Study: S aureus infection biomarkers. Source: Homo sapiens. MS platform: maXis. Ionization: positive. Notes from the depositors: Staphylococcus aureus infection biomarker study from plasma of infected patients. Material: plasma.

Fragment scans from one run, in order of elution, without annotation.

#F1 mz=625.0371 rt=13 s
# m/z	rel_int
393.9713	39
455.9869	37
475.9916	39
477.9883	62
540.0059	175
541.0071	47
558.0199	57
622.0285	999
623.0313	336

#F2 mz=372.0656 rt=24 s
# m/z	rel_int
104.9906	39
132.9864	41
135.0050	38
196.0339	999
197.0417	122
221.0015	142
372.0656	80

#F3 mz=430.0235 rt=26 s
# m/z	rel_int
135.0011	31
160.9796	60
162.9949	41
178.9911	35
191.0410	47
196.0345	999
197.0352	72
198.0364	31
202.9908	65
221.0033	297
222.0069	33
372.0653	577
373.0688	43

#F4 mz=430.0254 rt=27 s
# m/z	rel_int
104.9911	39
160.9776	35
196.0335	999
197.0398	57
210.0476	40
221.0046	219
372.0659	503
373.0720	79

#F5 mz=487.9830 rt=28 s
# m/z	rel_int
104.1086	49
104.9899	73
116.9907	157
164.9162	83
174.0588	56
191.0283	77
196.0337	999
197.0396	114
210.0471	196
212.9727	57
220.9792	46
221.0053	322
222.0024	75
236.0242	56
275.9945	65
321.0523	73
372.0661	476
373.0666	144

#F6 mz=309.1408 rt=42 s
# m/z	rel_int
134.0574	64
157.0773	132
158.0781	644
175.0890	143
176.0885	999
177.0897	55
226.0403	152
283.0696	57

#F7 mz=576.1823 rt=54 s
# m/z	rel_int
121.0282	507
146.0593	89
159.0323	34
159.0927	43
166.0889	32
188.0694	999
189.0718	126
196.0594	558
197.0633	40
205.0987	160

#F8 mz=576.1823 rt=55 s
# m/z	rel_int
119.9966	48
121.0265	469
146.0076	49
146.0572	125
161.1020	53
178.0432	63
188.0701	999
189.0722	126
196.0608	693
197.0547	65
205.0938	82
270.0290	54

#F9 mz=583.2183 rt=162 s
# m/z	rel_int
217.0818	38
349.1747	106
407.1234	42
407.1874	999
408.1928	167

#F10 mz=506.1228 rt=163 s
# m/z	rel_int
179.0284	43
181.0417	232
182.0485	39
330.0909	999
331.0920	190
332.0968	52

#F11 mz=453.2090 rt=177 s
# m/z	rel_int
393.2092	322
394.2115	65
451.2142	999

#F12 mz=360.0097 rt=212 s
# m/z	rel_int
133.0840	250
152.0579	92
161.0621	87
163.0287	173
181.0379	261
183.0789	121
184.0750	94
189.0439	204
207.0538	833
225.0639	101
233.0665	452
251.0803	999
252.0883	101
277.0930	400
303.1173	95
321.1218	195
337.1725	102
339.2156	97

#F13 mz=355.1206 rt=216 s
# m/z	rel_int
124.9954	85
134.0477	88
136.0758	159
149.0703	679
162.0708	102
163.0843	126
252.1152	196
253.1065	100
266.1202	83
280.1026	135
281.1193	128
282.1234	999
283.1334	143
296.1377	232
297.1440	241
298.1449	76
299.1310	94
355.1230	124

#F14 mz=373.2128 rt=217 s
# m/z	rel_int
89.0542	908
97.0262	551
133.0848	999
177.1093	642
182.1203	575
184.0737	733
230.1212	672
243.0658	654
249.1649	545
258.0499	666
261.0859	575
263.0901	563
303.1422	581
303.1821	963
313.9454	690
315.1775	733
316.1826	545
347.1693	702

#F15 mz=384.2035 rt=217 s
# m/z	rel_int
127.0370	412
151.1012	356
152.0549	370
181.0316	444
184.0766	527
196.0857	569
207.0464	486
215.0248	435
233.0644	638
241.1199	416
251.0770	999
277.0954	712
311.1915	513
347.1421	509
359.6719	361
381.6858	472
382.1968	634
384.2052	513

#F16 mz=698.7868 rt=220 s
# m/z	rel_int
120.0789	999
121.0843	142
159.0734	107
177.0866	991
207.1112	130
214.1185	118
230.0754	121
235.1029	158
240.1329	238
268.1288	90
324.1574	115
337.1500	173
354.1721	90
373.1391	96
382.1684	191
497.1937	199
594.2305	96
611.2451	90

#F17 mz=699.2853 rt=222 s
# m/z	rel_int
104.1066	110
120.0574	96
120.0795	999
121.0830	135
177.0861	988
187.0694	126
203.0660	87
207.1136	175
235.1073	210
240.1369	209
268.1310	171
295.1430	109
324.1600	140
337.1481	103
342.0880	98
345.0935	155
497.2037	96
498.1800	119

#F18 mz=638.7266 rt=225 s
# m/z	rel_int
120.0805	999
121.0829	119
129.1033	101
166.0851	140
169.0627	79
177.1002	104
184.0723	369
454.1469	92
463.2835	137
482.6579	154
483.1519	98
491.6562	100
552.1767	87
565.1953	124
565.6833	88
566.1902	96
633.1782	95
638.7302	236

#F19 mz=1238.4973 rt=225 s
# m/z	rel_int
244.0930	157
373.1352	185
382.1699	259
497.1996	492
594.2100	185
611.2422	355
612.2290	171
723.2745	162
740.2836	999
741.2874	445
852.3028	252
869.3268	439
870.3233	173
909.3232	203
926.3475	374
927.3475	217
1073.4219	160
1074.4244	144

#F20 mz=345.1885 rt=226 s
# m/z	rel_int
136.0744	37
180.0471	35
273.1666	999
274.1682	127
285.1690	48
345.1870	831

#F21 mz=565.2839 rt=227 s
# m/z	rel_int
389.2505	999
390.2534	226
565.2820	102

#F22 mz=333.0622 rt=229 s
# m/z	rel_int
184.0519	63
184.0751	69
184.1007	86
198.0789	88
212.0903	63
213.0696	95
213.0990	266
225.0674	88
226.0722	449
227.1116	104
240.0898	298
241.0409	77
241.0960	999
242.1055	111
255.1128	280
283.1100	177
331.2292	66
333.0615	100

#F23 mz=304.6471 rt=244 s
# m/z	rel_int
86.0970	137
104.1034	199
124.9994	150
136.9320	106
172.9518	164
180.9545	270
184.0740	999
190.9647	227
198.9684	228
215.0993	96
216.9802	575
228.9762	157
229.0742	177
231.0939	99
247.0818	161
269.1012	184
287.1113	290
288.1171	104

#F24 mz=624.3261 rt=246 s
# m/z	rel_int
393.9690	35
447.2908	102
455.9875	30
477.9872	61
540.0067	150
558.0160	47
622.0292	999

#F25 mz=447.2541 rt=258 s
# m/z	rel_int
111.0879	55
172.9860	53
178.0889	75
184.0710	99
211.1305	62
281.9677	71
287.0798	67
311.1825	61
329.1873	62
345.1784	62
375.2309	248
376.2401	99
387.2346	192
445.2236	58
447.2569	999

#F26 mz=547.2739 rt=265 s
# m/z	rel_int
184.0715	120
329.1860	35
371.2372	999
372.2433	240
373.2437	51
547.2786	37

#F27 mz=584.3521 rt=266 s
# m/z	rel_int
104.1062	217
184.0742	999
185.0735	118
228.9692	32
240.0972	32
258.1184	40
270.9349	31
337.1247	49
376.0446	33
393.9690	33
412.2081	39
534.3346	47
552.3314	36
566.3321	37
584.3539	52

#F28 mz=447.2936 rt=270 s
# m/z	rel_int
123.1161	9
146.9792	10
184.0706	13
216.0591	9
233.0990	9
253.1199	12
267.1699	11
291.0838	12
331.9794	9
417.2008	13
418.1943	12
447.2920	999

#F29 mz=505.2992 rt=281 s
# m/z	rel_int
149.1341	59
168.1489	50
184.0721	103
327.9980	48
344.2220	50
434.2728	55
445.2808	145
448.2492	49
505.2985	999

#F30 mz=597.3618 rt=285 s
# m/z	rel_int
104.1041	99
131.0869	53
147.1159	42
184.0720	999
185.0785	59
186.0806	45
187.1467	63
204.0855	50
213.1584	48
227.1779	61
241.2019	48
253.1915	78
349.2908	41
367.2944	83
385.3025	215
386.3096	136
594.3527	84
595.3325	65

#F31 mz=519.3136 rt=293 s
# m/z	rel_int
184.0713	85
447.2333	47
447.2924	866
448.2987	200
449.3002	46
519.3145	999

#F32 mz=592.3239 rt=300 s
# m/z	rel_int
104.1064	196
124.9972	49
184.0397	46
184.0726	999
185.0747	42
592.3257	165

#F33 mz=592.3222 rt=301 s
# m/z	rel_int
86.0950	49
104.1066	262
124.9965	34
140.0607	34
184.0349	38
184.0723	999
185.0767	136
209.1587	32
217.0385	32
237.9944	30
258.1110	48
283.1389	35
415.2821	41
450.2545	38
592.3289	72

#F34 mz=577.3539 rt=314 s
# m/z	rel_int
104.1059	64
124.9989	41
184.0728	698
185.0773	55
505.2596	26
505.3340	538
506.3411	140
507.3396	36
558.3176	21
577.3546	999

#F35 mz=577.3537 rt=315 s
# m/z	rel_int
104.1064	187
125.0004	42
184.0717	999
185.0781	76
505.3342	261
506.3286	58
577.3571	468

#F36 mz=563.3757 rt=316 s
# m/z	rel_int
93.0699	24
104.1085	108
147.1165	23
184.0731	755
185.0777	53
349.1569	37
352.0802	24
412.2019	26
518.3345	23
561.3528	46
563.3792	999

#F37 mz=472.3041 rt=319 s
# m/z	rel_int
109.0977	55
147.1145	48
184.0698	180
185.0784	52
185.0980	53
232.0707	48
244.1527	67
261.1034	83
283.1208	70
293.2039	151
454.3006	53
472.3045	999

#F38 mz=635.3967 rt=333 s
# m/z	rel_int
100.0727	16
171.0730	12
184.0753	47
213.1775	14
229.1943	12
389.2192	11
443.2682	23
506.2352	12
563.3165	15
563.3782	307
564.3773	129
635.3991	999

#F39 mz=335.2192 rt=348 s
# m/z	rel_int
77.0405	76
81.0710	74
91.0577	111
95.0496	137
97.0646	107
105.0705	97
113.0598	97
122.0382	63
129.0721	91
141.0558	889
143.0606	69
169.0500	999
170.0473	78
179.1519	70
189.0440	64
203.1484	67
273.1072	78
335.2226	208

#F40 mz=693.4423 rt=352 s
# m/z	rel_int
104.1062	54
111.0410	38
120.0842	55
184.0735	412
185.0741	45
264.2704	59
337.1810	41
350.8576	38
621.4139	241
622.4257	48
693.4381	999

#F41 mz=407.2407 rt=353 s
# m/z	rel_int
109.0648	61
133.0884	67
135.1196	91
143.0823	98
145.1048	100
161.1340	56
173.1412	58
184.0766	370
197.0439	56
213.1648	71
227.1449	77
227.1873	66
257.1329	75
267.1023	58
369.2860	92
389.2309	55
405.2257	152
407.2460	999

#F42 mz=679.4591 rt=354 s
# m/z	rel_int
103.0469	27
127.0860	28
139.0551	28
159.0896	34
184.0724	206
201.0838	28
235.1056	40
239.1636	29
329.1503	46
335.1642	29
335.2197	85
349.1454	33
366.2509	27
367.2466	48
369.2079	31
369.2636	50
677.4147	35
679.4618	999

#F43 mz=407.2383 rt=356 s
# m/z	rel_int
86.0979	114
125.0022	63
125.0229	57
140.0689	50
153.0859	54
184.0741	446
343.1946	56
405.2210	56
407.2379	999

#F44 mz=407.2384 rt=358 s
# m/z	rel_int
84.0764	55
184.0699	264
205.1298	49
216.9814	53
255.9493	52
355.2599	74
361.1913	49
405.2287	74
407.2364	999

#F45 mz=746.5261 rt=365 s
# m/z	rel_int
87.1027	70
117.0899	54
131.0694	360
132.0725	83
141.0838	59
175.1251	95
184.0715	999
219.1531	65
233.1675	86
291.2056	77
381.2643	55
387.2183	65
389.2290	90
521.1732	64

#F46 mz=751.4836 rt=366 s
# m/z	rel_int
86.0938	24
119.0980	21
184.0739	164
201.0849	21
207.1137	24
221.0874	26
387.2014	19
388.2036	21
389.2301	75
479.1785	24
497.1921	25
513.1290	20
679.4517	132
680.4493	44
751.4824	999

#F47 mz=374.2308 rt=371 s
# m/z	rel_int
91.0550	31
107.0470	44
112.1115	149
115.0528	33
117.0681	56
128.0600	84
129.0685	336
143.0837	70
158.1171	999
159.1188	105
171.1157	382
172.1139	46

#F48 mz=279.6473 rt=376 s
# m/z	rel_int
98.9839	108
104.1056	207
110.9746	101
125.0000	536
149.0092	116
154.9449	161
162.9499	152
165.0069	94
167.0241	82
172.9538	231
180.9539	144
181.0261	118
184.0727	999
190.9609	538
198.9662	113
216.9780	481
228.9796	107
240.0992	259

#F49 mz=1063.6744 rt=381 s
# m/z	rel_int
104.1068	226
184.0732	437
483.2503	56
502.3295	56
520.3406	999
521.3442	262
522.3471	40
526.3307	47
542.3233	128
543.3260	43
544.3408	944
545.3442	255
546.3469	46
1063.6747	206

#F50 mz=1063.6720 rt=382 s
# m/z	rel_int
104.1063	506
184.0732	601
483.2495	415
484.2506	93
502.3281	66
520.3419	999
521.3422	300
522.3401	61
526.3333	60
542.3223	512
543.3253	164
544.3407	836
545.3447	176
546.3460	49
1063.6788	90

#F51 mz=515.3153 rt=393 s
# m/z	rel_int
86.0972	35
104.1067	549
146.9811	167
184.0727	97
216.9787	83
240.1002	55
313.2733	318
314.2742	31
334.9579	46
415.2232	34
449.1979	56
459.2484	999
460.2508	38
478.2635	56
478.3290	155
479.3365	38

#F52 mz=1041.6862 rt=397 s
# m/z	rel_int
104.1070	275
184.0724	999
185.0718	81
459.2402	98
478.3210	50
485.2585	83
496.3409	718
497.3466	184
498.3548	66
518.3227	199
519.3190	53
520.3392	62
522.3536	232
544.3347	156
545.3414	90
546.3517	561
547.3634	163
1041.6833	84

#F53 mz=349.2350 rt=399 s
# m/z	rel_int
95.0866	78
107.0473	56
109.0278	58
119.0859	112
141.0631	57
145.0979	61
148.0807	53
149.0968	85
151.1089	52
165.9855	50
174.8991	51
184.0766	87
245.9692	60
328.1320	52
349.2365	999

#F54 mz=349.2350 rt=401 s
# m/z	rel_int
95.0858	44
98.9788	43
123.0877	44
161.0554	42
163.1119	51
171.1207	79
184.0723	103
209.1119	49
232.0766	46
308.2558	89
349.2347	999

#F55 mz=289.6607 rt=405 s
# m/z	rel_int
104.1032	207
124.9993	249
181.0236	163
184.0714	678
188.9257	244
196.9312	179
205.9318	157
206.9279	137
214.9406	632
231.9276	211
231.9505	154
237.9915	230
240.0935	228
252.9561	172
256.0033	999
259.9979	150
272.9948	241
274.0079	200

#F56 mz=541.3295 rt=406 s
# m/z	rel_int
104.1080	460
124.9994	35
146.9829	181
184.0733	213
216.9751	32
240.0958	41
265.2545	37
339.1995	32
339.2903	217
475.1952	44
485.2622	999
486.2604	59

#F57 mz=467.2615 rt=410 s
# m/z	rel_int
87.0882	28
96.0709	26
124.9995	47
169.0473	43
184.0742	296
185.0795	33
238.0459	29
277.2303	31
337.2041	38
347.1797	33
371.2914	85
411.1775	40
421.2593	34
465.2457	43
467.2628	999

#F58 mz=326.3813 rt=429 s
# m/z	rel_int
91.0563	19
133.1014	24
184.0734	38
184.2046	35
186.2234	447
187.2281	49
294.2144	21
326.3818	999

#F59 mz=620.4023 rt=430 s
# m/z	rel_int
125.0013	41
184.0763	999
185.0791	38
289.9501	47
291.9438	31
331.9585	67
351.9669	41
393.9766	100
413.9853	65
415.9810	72
455.9924	109
457.9872	30
476.0013	102
477.9955	165
540.0132	534
541.0145	50
558.0237	156
620.4053	57

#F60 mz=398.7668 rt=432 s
# m/z	rel_int
109.1048	45
125.0006	164
146.9997	73
163.0197	146
166.0678	65
181.0250	44
184.0767	387
216.9831	51
262.2544	65
264.2685	55
295.1934	61
319.1932	282
331.2176	76
337.2096	999
338.2106	254
339.2172	58
355.2139	62
397.2227	87

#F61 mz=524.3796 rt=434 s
# m/z	rel_int
104.1082	189
125.0012	58
184.0760	999
185.0791	60
341.3105	43
506.3691	43
524.3796	137

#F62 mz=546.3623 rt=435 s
# m/z	rel_int
104.1084	322
146.9837	220
184.0750	42
341.3106	225
342.3140	58
443.2605	32
487.2870	999
488.2906	254
489.2967	38
506.3695	32
546.3610	99

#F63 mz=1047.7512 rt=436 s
# m/z	rel_int
104.1082	110
184.0754	253
506.3681	52
524.3784	999
525.3815	269
526.3847	41
1047.7522	75

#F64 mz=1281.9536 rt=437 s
# m/z	rel_int
104.1075	59
184.0753	999
185.0786	53
524.3774	386
525.3813	101
758.5809	291
759.5865	119
760.5872	39
1281.9491	72

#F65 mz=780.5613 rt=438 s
# m/z	rel_int
146.9834	211
147.0481	87
184.0751	999
185.0783	42
191.0766	34
239.0982	35
575.5071	58
597.4907	115
598.4969	50
721.4857	85
722.4916	48
780.5681	86

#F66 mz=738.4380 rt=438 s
# m/z	rel_int
121.0313	43
133.0885	95
145.0689	175
147.0491	635
177.1122	49
184.0755	999
185.0776	45
189.0940	70
191.0757	259
192.0790	44
193.0707	40
233.1247	37
235.1029	78
239.0983	245
240.0989	41
279.1267	63
541.3127	72
738.4430	50

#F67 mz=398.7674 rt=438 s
# m/z	rel_int
86.0939	45
125.0005	118
163.0165	235
177.1315	35
181.0276	105
184.0734	303
216.9819	39
224.1124	71
262.2501	34
264.2699	42
313.2048	118
319.1642	45
319.1984	217
320.2049	42
331.2205	212
337.2104	999
338.2112	210
355.2230	146

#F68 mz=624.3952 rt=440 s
# m/z	rel_int
125.0008	33
184.0755	945
185.0779	41
393.9745	41
413.9836	31
455.9936	36
476.0027	40
477.9975	74
540.0125	162
558.0227	59
622.0381	999
624.3937	55

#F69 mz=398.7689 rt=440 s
# m/z	rel_int
105.0681	65
124.9997	96
133.9731	50
163.0170	397
181.0344	51
184.0762	311
247.9307	51
262.2528	101
263.2605	48
295.1919	48
313.2098	86
319.1956	198
331.2247	132
331.9588	50
332.2301	48
337.2084	999
338.2126	257
355.2199	150

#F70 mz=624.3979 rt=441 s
# m/z	rel_int
184.0747	552
185.0780	36
393.9737	40
475.9972	32
477.9962	58
540.0136	139
558.0223	52
622.0377	999

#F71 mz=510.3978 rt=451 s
# m/z	rel_int
86.0974	41
104.1078	819
105.1105	45
125.0010	181
181.0282	35
184.0748	999
185.0787	56
337.2099	60
510.3968	319

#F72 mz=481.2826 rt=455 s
# m/z	rel_int
124.9954	67
149.0600	50
181.0266	56
184.0746	558
223.0634	204
225.0511	155
285.0064	49
295.0964	48
299.0629	188
425.2237	113
478.3294	72
479.2970	47
481.2816	999

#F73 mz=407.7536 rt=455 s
# m/z	rel_int
124.9997	347
140.9854	72
142.9818	61
159.0131	65
163.0159	313
174.9915	97
176.9876	76
177.0251	64
181.0276	105
184.0741	999
185.0119	62
189.0064	194
191.0033	106
203.0255	88
262.2537	121
264.2694	169
334.1713	83
335.1672	107

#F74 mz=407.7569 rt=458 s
# m/z	rel_int
86.1002	64
104.1062	65
125.0012	209
157.0168	110
163.0158	308
174.9954	96
184.0746	999
185.0126	92
187.0007	66
189.0090	137
191.0019	81
199.0289	73
201.0057	63
215.0240	71
262.2554	67
264.2693	222
334.1750	137
335.1772	59
